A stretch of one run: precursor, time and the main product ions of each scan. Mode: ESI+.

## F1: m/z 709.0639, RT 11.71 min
strong (>30%): 707.4454
medium (5-30%): 587.3849 565.2546 505.2362 445.2229 293.1123
weak (<5%): 692.7050 692.2097 691.3676 690.3997 675.2312 663.3120 662.8970 620.1639 588.3604 566.2491 506.2021 475.2658 446.2618 408.2525 379.1796 295.1334

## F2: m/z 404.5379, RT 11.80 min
strong (>30%): 386.2310 354.2336 259.1924
medium (5-30%): 387.2229 372.1678 369.2271 368.2034 359.2105 358.2157 337.2294 336.1818 330.1242 326.2239 260.1758 241.1732 239.1367 142.0773
weak (<5%): 355.2345 338.2062 331.2184 320.1052 318.1874 316.1363 312.2422 298.1270 291.1111 258.1147 257.1908 242.1699 233.1885 229.1912 223.9926 174.0430 153.9813 128.0964 125.0257

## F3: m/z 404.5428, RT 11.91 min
strong (>30%): 386.2299 354.2304 259.2137
medium (5-30%): 387.2200 372.2395 369.1456 368.3031 355.2283 337.1866 330.1825 313.2162 298.1241 283.2274 260.1895 257.1686 241.1713 239.2166 174.0378 142.0776
weak (<5%): 385.8466 373.2157 358.2099 336.1683 331.2148 326.2162 320.1943 316.2338 314.1692 312.1868 242.1816 240.1531 231.2066 217.2245 201.1619 156.1314 125.0414

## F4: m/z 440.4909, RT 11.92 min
strong (>30%): 421.2883 408.2259
medium (5-30%): 422.2977 409.2281 365.2228 252.0777 251.1220 193.1163
weak (<5%): 437.2287 423.2937 421.9804 418.6599 411.1770 410.1950 399.0689 393.2679 379.1990 378.2321 377.2480 376.1675 366.2586 340.1924 324.1371 321.0075 315.2024 253.0560 251.7223 235.1274 195.0657 178.0179

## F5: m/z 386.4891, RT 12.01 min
strong (>30%): 368.2563 358.2672 354.2230 326.2485 259.1786 182.1163 154.0899
medium (5-30%): 369.2466 359.1366 357.7712 355.2189 344.2654 336.2183 327.2924 313.1967 260.1147 257.1674 233.1312 232.1957 231.1678 217.1257 216.1192 215.0961 201.1355 183.1246 175.1401 168.0781 163.1563 149.1396 126.1008
weak (<5%): 312.1333 261.1536 203.1707 202.1105 196.1463 127.1121

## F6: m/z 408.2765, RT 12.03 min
strong (>30%): 377.1844 376.2145 178.0425
medium (5-30%): 392.1441 391.2834 390.2880 389.2267 388.1732 378.2165 375.2250 374.3023 371.2653 370.3083 363.3498 360.2194 356.1613 354.3983 351.1406 348.2958 319.1058 267.1539 266.0930 261.2202 259.2286 258.0229 255.2427 251.1509 239.0257 188.1048 179.1110 146.0102
weak (<5%): 391.0559 385.6792 281.0548 205.1225 147.9617

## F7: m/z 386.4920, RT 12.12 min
strong (>30%): 368.2338 354.2188
medium (5-30%): 369.2180 358.2144 355.2268 336.1699 327.2300 326.2339 260.2532 259.1485 257.1803 239.1866 231.2165 201.1506 182.1414 154.0623 126.1329
weak (<5%): 367.3434 359.2115 344.2147 337.2448 330.2242 313.2014 312.2902 298.2622 241.2307 240.1751 233.2491 232.2639 215.2391 203.1424 195.0438 168.1336 163.1701 156.0798 128.0566

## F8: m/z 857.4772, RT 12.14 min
strong (>30%): 440.2391
medium (5-30%): 855.6447 855.3265 840.4284 839.3774 838.8733 838.3588 837.9849 837.5303 830.6808 828.5859 825.5333 824.3955 823.3373 810.4210 809.3728 809.1917 808.4370 793.3310 776.4096 678.9416 601.5165 599.3971 586.1415 574.3269 573.6940 426.2533 408.2193
weak (<5%): 819.8943 773.6213 729.3501 727.3693 687.4921 670.8088 510.4178 437.2878

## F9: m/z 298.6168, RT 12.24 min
strong (>30%): 279.1557 270.2090 268.2013 140.0755
medium (5-30%): 296.8495 287.7094 284.1157 280.9811 280.1395 278.7095 273.7860 268.9907 241.2027 239.1155 227.0801 221.1471 193.1466 189.2095 125.1394

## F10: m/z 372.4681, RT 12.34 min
strong (>30%): 355.2336 354.2156
medium (5-30%): 344.2621 302.1236 298.1682 288.1582 284.1197 259.1447 217.1914 201.1424
weak (<5%): 345.2617 316.1622 303.0784 285.1774 276.2937 270.0815 266.1754 260.1768 258.1046 248.1423 241.1406 233.2249 231.2048 229.2020 218.2243 215.1764 203.1712 202.1437 192.0610 168.0774 163.1469 158.0407 156.1126 154.1044 140.0856 114.1060

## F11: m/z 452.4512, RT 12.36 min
strong (>30%): 393.1886 378.1899 377.2113
medium (5-30%): 435.2127 407.2880 394.2347 379.1391 364.1196 189.0960
weak (<5%): 438.8344 437.0554 433.1188 395.1562 392.2055 391.4282 386.3345 380.1676 375.8226 365.1716 363.2978 351.0773 350.1862 348.2282 340.2718 339.1793 336.0972 334.1215 322.1557 270.1098 239.0314 230.9542 203.1469 194.0530 191.0305 164.0022 136.0844

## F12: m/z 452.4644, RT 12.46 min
strong (>30%): 393.1912 379.1655 378.1708 377.2067
medium (5-30%): 435.1152 433.2240 422.2668 407.1846 394.1863 392.1951 376.1553 365.2291 364.1953 350.1965 239.1276 189.0417
weak (<5%): 436.3985 435.4825 422.7833 414.8351 413.1822 408.3430 405.0085 395.0931 389.1008 368.1452 339.2079 334.1377 322.1464 309.1401 288.1588 251.0558 247.0718 239.8169 236.1063 175.1966

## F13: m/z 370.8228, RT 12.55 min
strong (>30%): 342.1920
medium (5-30%): 354.1706 353.2026 352.1851 343.1510 311.1805 231.1612 201.1495 168.1181
weak (<5%): 344.1333 335.2515 334.2925 328.1584 324.2186 312.2014 295.1673 293.1358 288.0446 279.2391 271.2659 260.1452 259.1784 258.1331 257.1431 256.1061 241.1510 239.2371 229.1620 215.1486 213.1409 203.1387 189.1995 175.1690 169.1325 140.0225 119.1383

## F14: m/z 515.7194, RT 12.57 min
strong (>30%): 354.1909 336.2335
medium (5-30%): 498.2985 458.3000 457.3189 355.2098 350.2058 337.2711 326.2065 239.2200
weak (<5%): 499.2938 497.2333 496.2599 479.0841 473.8031 415.2889 413.3387 351.2875 350.7579 327.3148 318.2905 311.2029 309.1835 298.0555 297.0930 293.1785 291.2330 280.1809 266.1152 258.1883 257.2005 253.1652 242.2293 241.1227 231.2274 201.1266

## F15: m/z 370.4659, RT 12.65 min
strong (>30%): 352.1376 342.1897
medium (5-30%): 368.4333 353.2075 343.1531 335.1754 324.2704 311.1379 294.2281 258.1610 241.1244 232.2043 231.2301 227.1410 201.1627 175.0544 168.1399 140.0916
weak (<5%): 354.1981 344.3225 343.3318 310.0926 307.2090 303.0219 290.1161 287.1468 260.1528 259.1987 257.1121 255.9333 244.2853 238.0719 196.0907 190.2090 185.1461 159.0615

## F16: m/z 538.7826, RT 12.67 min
strong (>30%): 379.1634 378.1630
medium (5-30%): 530.7415 525.6930 523.3717 522.7939 522.3325 521.7302 521.1104 520.1787 519.3632 518.0232 510.2747 505.1911 498.2448 497.2682 496.9756 496.1329 495.2565 480.1297 475.1881 467.0127 463.2928 458.1417 450.2822 394.2064 383.0847 377.1256 376.1913 367.1452 327.1461 308.1836 306.0155 301.2408 268.1937 185.0996

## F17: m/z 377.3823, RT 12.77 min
strong (>30%): 293.1764 251.1744
medium (5-30%): 335.2507 307.2220 297.2023 294.2189 283.2313 269.2318 265.1346 253.1881 252.1908 237.1680 227.2077 223.1407 213.0923 211.1294 199.0804 197.1703 195.1225 185.0752 183.1059 171.1527 157.1622 155.0769
weak (<5%): 321.2324 311.2053 309.1827 298.1895 295.1926 291.2182 279.2225 254.1412 241.1719 239.1509 225.1006 209.1479

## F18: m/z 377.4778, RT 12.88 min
strong (>30%): 293.1871
medium (5-30%): 335.2950 307.1818 298.2015 297.1953 294.1603 283.2372 279.2288 269.2136 265.1725 253.1966 252.1530 251.1660 237.1091 227.1824 213.1587 209.0847 197.0757 185.1265 183.1110
weak (<5%): 311.2578 309.2643 308.1647 296.2886 295.2257 241.1095 239.1074 228.1358 225.1499 223.1182 211.1288 199.1169 195.0753 187.1592 169.0710 155.1326

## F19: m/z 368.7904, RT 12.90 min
strong (>30%): 352.2422 350.3309 336.1038 324.2861 319.1500 318.1826 308.1951 241.1719 239.1213 237.1301 200.9905 168.1231
medium (5-30%): 364.8656 351.2440 351.0581 348.3656 344.7720 331.2395 320.0805 311.1559 309.1290 298.1275 293.3185 291.1357 269.0846 255.1930 252.0560 240.1707 219.0710 201.2092 194.9905 185.0218 184.0229 167.1473 145.1469 113.0845

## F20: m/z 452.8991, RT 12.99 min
strong (>30%): 413.1882 411.1881 325.1700 313.3736 309.1433 295.1378
medium (5-30%): 450.8356 450.3372 439.8776 439.2469 436.7530 435.3156 434.9908 434.6540 434.3147 434.0458 433.1922 432.8182 432.4894 432.1604 431.7380 431.2263 412.2681 410.1902 383.0901 377.2781 323.2454 311.1725 281.1545 269.0796 255.0387 239.1019 211.0021 184.1751 172.1648 151.0632

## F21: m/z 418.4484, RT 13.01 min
strong (>30%): 400.2558 386.2323 368.2463 354.2253
medium (5-30%): 401.2654 399.2076 387.2065 369.1952 358.2830 355.2523 344.1784 316.1893 312.1826 259.1848 257.1636 241.2151 239.2066 231.2808 156.0592 154.0638 124.0714
weak (<5%): 385.8716 351.2397 345.2106 336.2498 326.2678 317.1762 299.1786 293.1532 260.2050 240.1704 233.2418 229.2106 201.0302 182.0133 139.0638

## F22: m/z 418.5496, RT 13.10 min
strong (>30%): 386.2267 368.2397
medium (5-30%): 401.2711 400.2716 399.1714 387.1787 369.2341 358.3406 358.0594 354.2114 344.0623 336.2015 316.2655 259.1829 257.1472 241.1802 239.1538 182.0902 156.0025
weak (<5%): 398.9570 373.2527 373.0139 361.0996 355.2085 334.0980 330.1172 326.2622 318.9133 315.2900 312.1680 303.2389 298.2321 293.1223 261.1838 229.2156 217.0818

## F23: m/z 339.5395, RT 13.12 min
strong (>30%): 322.2932 321.2973 303.3029
medium (5-30%): 320.7412 319.7738 297.0529 295.1781 293.2434 292.1021 283.0848 279.1835 277.1157 269.1542 241.1700 227.1173 224.9593 213.1123 212.9309 209.1138 205.0832 199.1260 186.0891 185.1061 183.1154 169.1088 163.1259 154.1229 153.1418 149.0952 108.9653

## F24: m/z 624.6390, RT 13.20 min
strong (>30%): 378.1502
medium (5-30%): 506.1732 436.2054 394.2177 393.1540 392.1910 379.1646 377.1970 376.1732
weak (<5%): 608.3107 607.2737 580.0100 528.3729 520.1980 519.9969 513.2733 507.1822 496.1510 490.2440 478.2729 476.2162 437.2165 429.2095 365.1299 364.1833 360.1468 352.1061 351.0843 350.2195 336.0018 308.1338 294.0454 238.0509 189.1563 188.1790 178.1385

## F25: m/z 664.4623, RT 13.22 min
strong (>30%): 662.5692 662.3271 607.3165 604.4198 551.2515 550.2247 543.4757 543.3079 394.1950 392.1807 294.1008 293.1083
medium (5-30%): 656.3345 646.8041 645.3837 643.9884 639.0236 635.1157 633.5545 632.2310 552.2745 544.3104 526.2394 525.4410 434.1517 421.1156 418.1965 398.1787 395.1754 393.1461 378.1167 365.0226 351.1464 295.0744 284.1155 276.0866

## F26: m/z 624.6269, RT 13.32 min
strong (>30%): 379.1880 378.1915
medium (5-30%): 608.2008 607.1837 590.3181 506.2522 394.1819 393.2133 377.1985 365.2628
weak (<5%): 608.3881 607.7252 606.5237 606.2976 605.3318 589.4470 587.5798 580.3270 579.2927 520.1380 507.3394 477.2015 462.2093 436.4319 436.2339 426.2820 399.2202 392.1250 376.2120 368.3329 364.2108 350.1294 349.1301 333.2239 282.0782 189.0840

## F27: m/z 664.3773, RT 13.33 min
strong (>30%): 662.3330 646.2645 607.2896 551.2880 550.3462 549.2662 544.3694 543.3215 394.2266 336.1599
medium (5-30%): 662.5831 647.3399 645.3894 644.9915 631.1989 630.3048 629.4471 608.3283 607.6110 604.2733 553.4662 552.1846 543.4831 525.2402 501.4617 496.2881 495.2987 481.2150 449.2464 432.1561 408.2062 393.1773 378.1416 337.1902 293.1281 218.0154

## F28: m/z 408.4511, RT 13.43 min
strong (>30%): 376.1784 178.0207
medium (5-30%): 400.2406 391.2543 390.2572 384.2628 381.1269 378.2250 377.2078 366.2911 364.2522 363.3738 361.1642 351.1327 349.2020 334.1389 327.1845 317.2998 285.1447 284.1367 283.0773 281.2003 227.0398 220.0753 201.0103 195.0770 148.0482 145.9883
weak (<5%): 389.9132 363.0884 294.1698 267.1660 265.1693 207.9960 172.1154 158.9281

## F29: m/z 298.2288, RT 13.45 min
strong (>30%): 292.9910 279.2749 279.0836 278.0685 273.8555 270.3026 266.7088 256.8656 254.1162 235.1159 211.1157 198.9014 170.0932 149.0463
medium (5-30%): 268.1780 252.8336 221.0842 210.2277 186.9530 121.0840

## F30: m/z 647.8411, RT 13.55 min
strong (>30%): 528.3764 527.3890
medium (5-30%): 630.2645 567.3546 529.3651
weak (<5%): 631.4048 631.2462 605.3770 591.3228 568.3435 543.3303 483.3119 472.2608 441.3171 439.3271 389.2233 385.2357 378.1865 347.2221 239.0699

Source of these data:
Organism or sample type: Fungi
Instrument: amaZon X
Preparation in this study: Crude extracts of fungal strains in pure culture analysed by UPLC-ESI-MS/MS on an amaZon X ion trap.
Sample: setting: root endosphere isolate; material: crude extract of pure fungal culture; method: UPLC-ESI-MS/MS, amaZon X
Data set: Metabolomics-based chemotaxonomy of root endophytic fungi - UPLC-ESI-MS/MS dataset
